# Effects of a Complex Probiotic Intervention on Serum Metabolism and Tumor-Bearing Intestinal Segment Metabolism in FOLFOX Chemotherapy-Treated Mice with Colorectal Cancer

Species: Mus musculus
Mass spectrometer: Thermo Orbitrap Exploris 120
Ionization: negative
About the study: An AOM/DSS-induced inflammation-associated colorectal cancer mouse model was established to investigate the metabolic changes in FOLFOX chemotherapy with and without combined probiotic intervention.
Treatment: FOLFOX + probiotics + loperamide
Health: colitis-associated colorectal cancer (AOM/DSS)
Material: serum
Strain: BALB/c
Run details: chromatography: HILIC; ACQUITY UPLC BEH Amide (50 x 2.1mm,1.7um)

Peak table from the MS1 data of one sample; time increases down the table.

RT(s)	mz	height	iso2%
175	425.109	1.2e5	-
175	210.016	1.2e5	-
175	195.050	1.1e5	-
175	288.974	1.1e5	-
175	331.011	1.1e5	-
175	357.109	1.0e5	-
175	283.103	9.5e4	-
175	245.059	9.3e4	-
175	227.128	8.0e4	-
175	385.115	7.3e4	-
175	430.953	6.9e4	-
175	188.056	6.8e4	-
175	251.095	6.7e4	-
175	349.124	6.4e4	-
175	148.048	5.8e4	-
175	329.247	5.7e4	-
175	460.141	4.3e4	-
175	326.108	8.4e5	-
175	546.171	8.3e5	-
175	128.035	6.9e5	-
175	359.118	6.3e5	-
175	221.066	5.8e5	-
175	206.010	5.4e5	-
175	139.026	4.6e5	-
175	83.013	4.1e5	-
175	73.029	3.4e5	-
175	116.035	2.6e5	-
175	103.003	2.3e5	-
175	363.998	2.2e5	-
175	428.991	2.1e5	-
175	115.040	2.0e5	-
175	116.928	1.9e5	-
175	155.046	1.8e5	-
175	105.019	1.8e5	-
175	181.000	1.7e5	-
175	75.008	1.6e5	-
175	202.071	1.6e5	-
175	221.983	1.6e5	-
175	172.061	1.5e5	-
175	147.029	1.4e5	-
175	74.024	1.3e5	-
175	255.071	1.2e5	-
175	344.134	1.1e5	-
175	133.014	1.1e5	-
175	122.975	1.0e5	-
175	99.045	1.0e5	-
175	464.107	1.0e5	-
175	94.980	9.8e4	-
175	220.995	9.7e4	-
175	321.066	9.4e4	-
175	115.028	9.2e4	-
175	185.056	9.1e4	-
175	206.030	8.8e4	-
175	199.010	8.6e4	-
175	125.900	8.5e4	-
175	173.056	8.0e4	-
175	163.024	7.8e4	-
175	219.007	7.0e4	-
175	267.082	6.7e4	-
175	72.993	6.0e4	-
175	158.045	5.3e4	-
175	163.061	4.8e4	-
175	236.970	4.7e4	-
176	119.976	2.6e5	-
176	203.022	1.5e5	-
176	277.216	1.4e5	-
176	291.026	1.3e5	-
176	299.005	1.3e5	-
176	514.100	1.3e5	-
176	329.027	1.2e5	-
176	331.082	1.2e5	-
176	174.992	8.9e4	-
176	112.040	7.4e4	-
176	183.028	6.8e4	-
176	415.305	5.1e4	-
176	298.069	5.1e4	-
176	457.135	4.1e4	-
177	208.984	8.4e5	-
177	102.056	2.6e5	-
177	302.072	1.9e5	-
177	261.028	1.7e5	-
177	427.125	1.7e5	-
177	234.975	1.1e5	-
177	451.086	6.6e4	-
177	426.128	4.7e4	-
177	293.067	3.8e4	-
177	248.972	3.7e4	-
177	275.031	4.4e5	-
177	325.087	4.1e5	-
177	210.038	2.5e5	-
177	452.081	1.7e5	-
177	407.130	1.2e5	-
177	365.088	1.1e5	-
177	267.009	8.8e4	-
177	398.122	8.4e4	-
177	402.088	6.0e4	-
177	157.025	4.4e4	-
177	255.250	4.1e4	-
177	390.293	4.0e4	-
177	337.093	3.8e4	-
178	341.083	1.3e6	-
178	274.060	3.1e5	-
178	229.007	1.7e5	-
178	254.014	1.4e5	-
178	217.082	1.4e5	-
178	245.113	1.1e5	-
178	258.082	9.1e4	-
178	356.062	5.8e4	-
178	425.124	5.7e4	-
178	162.982	4.2e4	-
178	236.004	4.0e4	-
178	118.992	3.4e4	-
178	301.216	2.8e4	-
179	199.037	4.2e5	-
179	314.064	1.6e5	-
179	260.023	1.4e5	-
179	224.958	8.5e4	-
179	143.991	5.9e4	-
179	316.061	5.5e4	-
179	160.061	4.8e4	-
179	117.069	4.3e4	-
179	236.052	2.9e4	-
180	766.925	7.8e5	-
180	736.915	7.0e5	-
180	735.907	5.0e5	-
180	765.918	4.7e5	-
180	768.940	8.6e4	-
180	335.078	6.4e4	-
180	182.988	2.7e4	-
180	162.939	2.9e5	-
180	328.106	2.5e5	-
180	135.029	1.2e5	-
180	738.929	7.7e4	-
180	276.076	4.9e4	-
180	172.957	4.2e4	-
181	269.088	1.5e6	-
181	278.087	1.4e6	-
181	528.277	7.4e5	-
181	260.077	4.5e5	-
181	180.066	4.2e5	-
181	188.082	2.3e5	-
181	116.069	1.4e5	-
181	310.150	7.9e4	-
181	122.024	5.2e4	-
181	263.058	4.3e4	-
182	271.106	9.7e5	-
182	244.058	6.9e5	-
182	253.092	5.7e5	-
182	87.008	5.2e5	-
182	177.040	3.2e5	-
182	217.022	3.2e5	-
182	129.019	2.7e5	-
182	313.113	2.4e5	-
182	337.053	2.4e5	-
182	228.063	2.2e5	-
182	198.074	2.1e5	-
182	223.082	2.0e5	-
182	244.082	2.0e5	-
182	189.066	1.9e5	-
182	99.008	1.7e5	-
182	314.979	1.6e5	-
182	352.212	1.3e5	-
182	147.946	1.2e5	-
182	727.902	1.2e5	-
182	173.056	1.2e5	-
182	147.030	1.2e5	-
182	218.021	1.0e5	-
182	377.209	1.0e5	-
182	299.001	9.5e4	-
182	159.029	9.4e4	-
182	235.120	9.3e4	-
182	140.035	8.9e4	-
182	171.027	8.9e4	-
182	237.061	8.7e4	-
182	465.968	8.6e4	-
182	276.030	8.1e4	-
182	698.899	6.8e4	-
182	591.807	5.4e4	-
182	888.724	5.4e4	-
182	922.699	5.4e4	-
182	256.058	5.2e4	-
182	204.087	4.6e4	-
182	367.991	3.9e4	-
182	145.098	3.7e4	-
182	148.040	3.7e4	-
182	113.035	3.7e4	-
182	170.045	3.3e4	-
182	146.024	3.2e4	-
182	408.910	1.6e6	27
182	187.001	1.4e6	8
182	506.887	1.3e6	38
182	310.933	1.1e6	23
182	686.809	1.1e6	53
182	646.874	1.1e6	-
182	588.832	8.1e5	40
182	392.879	7.6e5	29
182	784.785	6.2e5	58
182	407.986	6.1e5	-
182	294.902	5.7e5	-
182	226.083	5.4e5	-
182	505.963	5.3e5	-
182	410.001	5.3e5	19
182	142.975	5.2e5	-
182	119.017	5.0e5	-
182	246.020	4.8e5	-
182	507.980	4.4e5	-
182	114.980	4.3e5	-
182	604.864	4.2e5	46
182	744.850	3.9e5	-
182	159.965	3.8e5	-
182	242.043	3.7e5	-
182	434.947	3.4e5	-
182	336.970	3.1e5	-
182	158.969	2.8e5	-
182	882.762	2.8e5	91
182	603.939	2.5e5	-
182	249.025	2.4e5	-
182	454.917	2.3e5	-
182	412.956	2.3e5	-
182	312.024	2.3e5	-
182	238.092	2.1e5	-
182	648.849	2.0e5	-
182	353.208	2.0e5	-
182	532.923	2.0e5	-
182	128.071	1.9e5	-
182	510.933	1.8e5	-
182	196.059	1.8e5	-
182	238.993	1.7e5	-
182	217.011	1.7e5	-
182	391.151	1.6e5	-
182	409.984	1.5e5	-
182	982.727	1.5e5	-
182	509.977	1.5e5	-
182	650.849	1.5e5	-
182	201.016	1.5e5	-
182	550.875	1.4e5	-
182	980.738	1.4e5	-
182	265.074	1.4e5	-
182	644.798	1.3e5	-
182	267.089	1.3e5	-
182	436.905	1.3e5	-
182	356.940	1.2e5	-
182	181.071	1.2e5	-
182	212.956	1.2e5	-
182	742.775	1.2e5	-
182	172.985	1.2e5	-
182	221.984	1.2e5	-
182	209.066	1.1e5	-
182	338.928	1.1e5	-
182	690.809	1.1e5	-
182	396.979	1.1e5	-
182	452.900	9.5e4	-
182	381.240	9.3e4	-
182	453.895	9.2e4	-
182	191.067	9.0e4	-
182	210.088	8.8e4	-
182	200.032	8.8e4	-
182	840.751	7.9e4	-
182	490.913	7.9e4	-
182	824.721	7.7e4	-
182	242.006	7.7e4	-
182	277.032	7.7e4	-
182	608.909	7.5e4	-
182	97.977	7.3e4	-
182	494.956	7.2e4	-
182	757.755	7.1e4	-
182	436.944	6.8e4	-
182	215.014	6.7e4	-
182	505.134	6.3e4	-
182	495.303	6.3e4	-
182	552.873	6.1e4	-
182	223.027	6.0e4	-
182	592.831	5.9e4	-
182	262.048	5.8e4	-
182	510.884	5.7e4	-
182	287.051	5.7e4	-
182	132.946	5.6e4	-
182	199.001	5.1e4	-
182	787.766	4.6e4	-
182	125.035	4.4e4	-
182	768.812	4.4e4	-
182	351.110	4.3e4	-
182	248.994	4.0e4	-
182	116.978	3.9e4	-
182	468.922	3.4e4	-
182	112.988	3.1e4	-
183	294.118	7.9e5	-
183	714.895	5.8e5	-
183	684.884	5.3e5	-
183	490.856	4.8e5	40
183	221.030	4.2e5	-
183	267.074	3.7e5	-
183	215.007	2.8e5	-
183	179.038	2.2e5	-
183	262.092	2.2e5	-
183	310.009	1.8e5	-
183	137.996	1.8e5	-
183	221.154	1.3e5	-
183	296.900	1.2e5	-
183	463.952	1.1e5	-
183	235.083	1.1e5	-
183	744.774	1.0e5	-
183	643.874	9.2e4	-
183	154.062	9.0e4	-
183	741.851	9.0e4	-
183	197.092	8.3e4	-
183	379.224	8.1e4	-
183	137.024	8.0e4	-
183	670.835	7.4e4	-
183	826.716	6.5e4	-
183	726.744	6.3e4	-
183	210.962	6.2e4	-
183	202.938	6.0e4	-
183	149.944	5.7e4	-
183	447.921	5.6e4	-
183	156.052	5.5e4	-
183	924.691	5.2e4	-
183	196.994	5.1e4	-
183	381.083	5.0e4	-
183	110.024	4.7e4	-
183	144.973	4.0e4	-
183	509.861	3.7e4	-
184	189.975	1.8e5	-
184	380.256	4.7e4	-
184	689.783	4.6e4	-
184	203.093	4.1e4	-
184	545.898	3.5e4	-
184	283.067	5.5e5	-
184	363.073	1.7e5	-
184	448.845	1.3e5	-
184	277.073	1.2e5	-
184	546.822	1.0e5	-
184	154.037	9.9e4	-
184	299.098	9.4e4	-
184	367.104	8.5e4	-
184	572.859	5.6e4	-
184	352.866	4.6e4	-
184	548.821	4.1e4	-
184	115.003	3.4e4	-
184	205.035	3.3e4	-
184	139.026	3.2e4	-
185	350.868	1.5e5	-
185	252.892	7.9e4	-
185	432.814	6.9e4	-
185	378.241	6.8e4	-
185	530.791	6.4e4	-
185	117.954	5.9e4	-
185	125.900	5.9e4	-
185	628.768	5.4e4	-
185	133.050	5.3e4	-
185	450.844	5.0e4	-
185	419.063	4.7e4	-
185	160.061	3.2e4	-
185	336.835	3.1e4	-
185	394.858	2.8e4	-
185	628.824	2.8e4	-
185	532.790	2.7e4	-
185	254.890	2.2e4	-
186	187.072	7.8e5	-
186	123.902	1.2e5	-
186	334.837	9.6e4	-
186	132.867	5.5e4	-
186	103.003	4.4e4	-
186	164.938	4.3e4	-
186	134.865	4.2e4	-
186	139.051	4.1e4	-
186	133.014	3.8e4	-
186	395.853	3.4e4	-
186	238.858	2.7e4	-
186	161.944	2.7e4	-
186	255.215	2.6e4	-
186	434.812	2.6e4	-
186	590.810	2.4e4	-
186	244.981	2.2e4	-
187	116.035	6.4e5	-
187	162.939	5.2e5	-
187	236.860	1.2e5	-
187	296.098	9.0e4	-
187	493.831	3.6e4	-
187	451.820	2.4e4	-
187	216.987	5.5e4	-
187	474.882	5.2e4	-
187	432.872	3.7e4	-
187	530.848	3.5e4	-
187	612.794	2.7e4	-
188	196.072	4.3e5	-
188	376.905	5.4e4	-
188	334.895	5.1e4	-
188	278.928	4.2e4	-
188	575.834	2.8e4	-
188	236.918	2.5e4	-
188	353.843	2.4e4	-
189	318.863	2.4e4	-
189	477.857	2.3e4	-
190	242.051	2.7e5	-
190	325.088	6.5e4	-
190	253.056	2.8e4	-
191	173.056	3.2e5	-
191	341.083	3.0e5	-
191	88.040	1.4e5	-
